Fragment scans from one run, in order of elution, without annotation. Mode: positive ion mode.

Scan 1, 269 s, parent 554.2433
# m/z (Th)	intensity
552.3563	164
512.0611	121
409.2158	117
360.1897	209
327.2171	222
326.2004	328
309.0975	147
293.1075	181
292.1103	999
281.1525	173
280.1412	217
265.1189	190
264.1084	270
257.1835	149
245.1148	185
230.1589	117
226.1179	136
116.0668	158

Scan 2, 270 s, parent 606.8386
# m/z (Th)	intensity
584.3239	127
583.3350	113
583.2592	52
455.2590	101
427.2576	51
345.1873	202
345.1507	62
344.1817	999
342.1750	110
287.1684	88
259.1845	105
245.1207	66
229.1548	112
229.1177	80
227.1038	144
217.1380	59
200.1109	60
199.0945	66

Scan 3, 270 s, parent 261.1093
# m/z (Th)	intensity
259.2269	292
239.0676	292
239.0057	171
219.1129	359
184.1832	378
183.1742	999
136.0755	725
107.0481	244
95.0854	426

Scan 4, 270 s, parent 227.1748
# m/z (Th)	intensity
227.1770	999
214.1184	298
211.0984	204
209.1535	219
201.1205	89
191.1089	253
182.1521	263
167.1450	159
167.0986	214

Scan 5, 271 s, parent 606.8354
# m/z (Th)	intensity
585.3383	258
490.2601	271
446.1018	267
393.2995	312
344.1728	999
327.1702	348
326.2146	244
261.1432	258
259.1800	366
245.1189	325
229.1149	488
218.1343	294
195.1145	267
185.1689	393
167.0817	303
160.1172	542
117.0742	321
116.0637	298

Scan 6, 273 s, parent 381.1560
# m/z (Th)	intensity
381.1524	999
337.0406	138
329.2353	103
308.1148	79
302.1302	79
273.1325	405
251.1412	97
244.1287	98
229.1549	172
225.0582	103
217.0972	95
211.1384	75
206.0544	79
190.1235	85
187.0342	119
182.0862	78
179.0539	107
105.0354	76

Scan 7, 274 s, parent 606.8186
# m/z (Th)	intensity
366.2160	483
362.1855	366
344.2042	329
344.1708	325
322.1154	237
302.1657	287
231.0726	275
230.1173	999
230.0573	270
228.1003	258
222.0984	312
203.1304	283
200.1405	258
189.0793	312
183.1259	262
116.0804	250
116.0661	320
116.0311	237

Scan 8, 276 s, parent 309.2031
# m/z (Th)	intensity
309.2029	999
307.2042	47
290.0747	168
287.0292	149
262.1365	71
250.8966	208
242.1055	192
237.1002	74
233.1724	161
230.1335	149
221.0746	172
213.0667	223
211.1424	196
185.0704	302
182.0779	145
143.9935	157
136.0702	208
105.0292	137

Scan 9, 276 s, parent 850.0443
# m/z (Th)	intensity
850.0417	376
809.0003	505
807.9935	999
777.3105	243
656.2899	222
497.3263	226
456.9074	291
408.0200	230
375.1357	303
369.1420	271
360.1991	259
344.1751	275
342.1860	259
340.8949	235
338.1934	243
281.0355	243
248.9121	226
245.1275	243

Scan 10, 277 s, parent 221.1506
# m/z (Th)	intensity
221.1546	999
219.1062	180
124.1184	86

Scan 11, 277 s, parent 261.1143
# m/z (Th)	intensity
236.8886	454
219.0906	999
201.1012	436
197.1826	872
185.0244	527

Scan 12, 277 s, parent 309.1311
# m/z (Th)	intensity
309.1305	999
307.1886	64
305.1403	101
292.0902	86
291.8740	42
244.1658	168
237.0569	115
219.0804	101
212.0550	42
175.1340	108
166.0153	150
116.0696	119

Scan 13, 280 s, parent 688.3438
# m/z (Th)	intensity
688.3465	635
575.2834	187
574.2940	257
573.2718	443
545.2980	189
460.1932	196
364.1594	261
363.1404	481
336.1506	378
335.1510	999
326.1976	628
268.0730	273
250.0610	175
219.1176	245
211.1463	343
190.7728	173
184.1251	161
183.1477	541

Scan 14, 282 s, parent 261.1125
# m/z (Th)	intensity
261.1114	999
243.1517	122
214.0530	130
147.0942	40
136.0684	86
98.0585	74

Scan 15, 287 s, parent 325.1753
# m/z (Th)	intensity
323.1367	101
315.0620	150
303.2346	61
296.8458	69
293.1293	138
285.2830	162
245.1263	202
244.7825	101
244.1344	999
217.0778	210
185.1168	133
147.0745	182
139.1431	182
133.1502	73
116.0739	44
109.0459	142

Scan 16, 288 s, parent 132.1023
# m/z (Th)	intensity
132.0992	999
114.0854	158
87.1010	144
86.0966	617

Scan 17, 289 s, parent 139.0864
# m/z (Th)	intensity
139.0844	999
121.0780	166
121.0621	226
109.0800	173

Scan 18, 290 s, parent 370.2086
# m/z (Th)	intensity
324.2200	129
302.1357	117
301.1306	632
298.1652	124
274.1309	126
273.1330	999
231.1714	119
231.1262	121
230.1618	436
229.1552	818
223.1611	99
213.1646	109
211.1427	156
206.0575	203
197.1699	183
188.0477	171
140.0384	141
120.0747	129

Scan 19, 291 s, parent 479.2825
# m/z (Th)	intensity
428.2598	85
307.1032	89
296.8759	76
287.1712	81
273.1000	95
269.1378	151
267.1247	68
267.0952	84
259.1686	139
253.1366	108
252.1462	102
251.1351	999
251.1123	396
251.0755	68
233.0823	79
193.0913	89
168.0759	85
120.0636	98

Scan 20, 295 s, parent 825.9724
# m/z (Th)	intensity
825.9756	999
823.2804	253
809.3489	258
696.4095	224
678.0063	263
655.1248	283
588.0491	317
579.9326	292
573.2549	229
561.3280	375
556.3105	224
392.1434	253
388.2768	224
377.1453	341
358.8923	327
228.9030	253
187.1479	292
185.1220	244

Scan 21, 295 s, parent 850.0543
# m/z (Th)	intensity
850.0510	372
848.0474	133
809.0278	242
807.9993	999
807.9182	145
807.7055	142
708.2656	174
583.2982	151
521.1506	136
443.2376	145
431.9584	154
391.9800	145
358.2775	145
344.1765	136
332.1922	142
246.9951	139
236.9555	142
228.9008	148

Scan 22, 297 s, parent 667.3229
# m/z (Th)	intensity
293.1104	148
292.1068	999
292.0424	30
266.1260	23
265.1240	66
264.1120	437
213.0668	36
195.0581	37
183.1350	20

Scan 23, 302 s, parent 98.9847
# m/z (Th)	intensity
98.9847	999
98.0758	166
97.8570	57

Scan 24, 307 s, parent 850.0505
# m/z (Th)	intensity
850.0489	190
807.9886	999
722.3311	157
643.1251	157
624.3473	163
583.9837	212
538.2408	171
527.3040	174
442.9428	166
401.1986	176
393.1834	163
359.9774	176
344.1772	155
288.1523	174
244.1252	179
184.0676	149
169.0935	149
120.0808	193

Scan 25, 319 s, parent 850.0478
# m/z (Th)	intensity
850.0529	267
808.9888	192
807.9892	341
785.5087	246
740.9799	209
712.9411	226
684.9982	219
675.8748	145
615.3039	159
555.9572	149
450.2100	162
438.2119	203
438.1858	159
437.1970	999
427.9918	175
359.9414	149
282.8165	152
212.9219	162

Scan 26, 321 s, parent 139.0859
# m/z (Th)	intensity
121.0765	999
120.0818	326
109.0799	456
108.0165	869

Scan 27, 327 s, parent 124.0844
# m/z (Th)	intensity
124.0850	999
123.0830	176

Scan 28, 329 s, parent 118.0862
# m/z (Th)	intensity
118.0861	999
101.7035	40

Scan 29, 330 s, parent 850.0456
# m/z (Th)	intensity
809.0089	241
808.0035	999
642.9299	150
543.9465	197
528.9119	166
515.9833	146
500.9979	248
480.9720	173
458.6596	207
448.8208	146
428.1976	228
386.9380	143
368.9852	177
317.1892	170
299.9229	163
267.1057	177
174.9687	248
119.0901	251

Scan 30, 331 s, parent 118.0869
# m/z (Th)	intensity
118.0872	999
118.0676	191
118.0341	151

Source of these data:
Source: Staphylococcus epidermidis
Mass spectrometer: maXis
Study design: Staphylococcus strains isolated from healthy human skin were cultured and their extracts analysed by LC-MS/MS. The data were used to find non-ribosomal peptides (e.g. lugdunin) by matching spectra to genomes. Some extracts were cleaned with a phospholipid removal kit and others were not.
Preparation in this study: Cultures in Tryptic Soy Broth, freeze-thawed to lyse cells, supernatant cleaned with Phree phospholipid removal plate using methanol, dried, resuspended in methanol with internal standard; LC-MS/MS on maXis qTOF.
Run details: medium: Tryptic Soy Broth; extract: methanol; material: bacterial culture supernatant extract; setting: healthy human skin isolate
Dataset: Staphylococcus healthy skin isolates
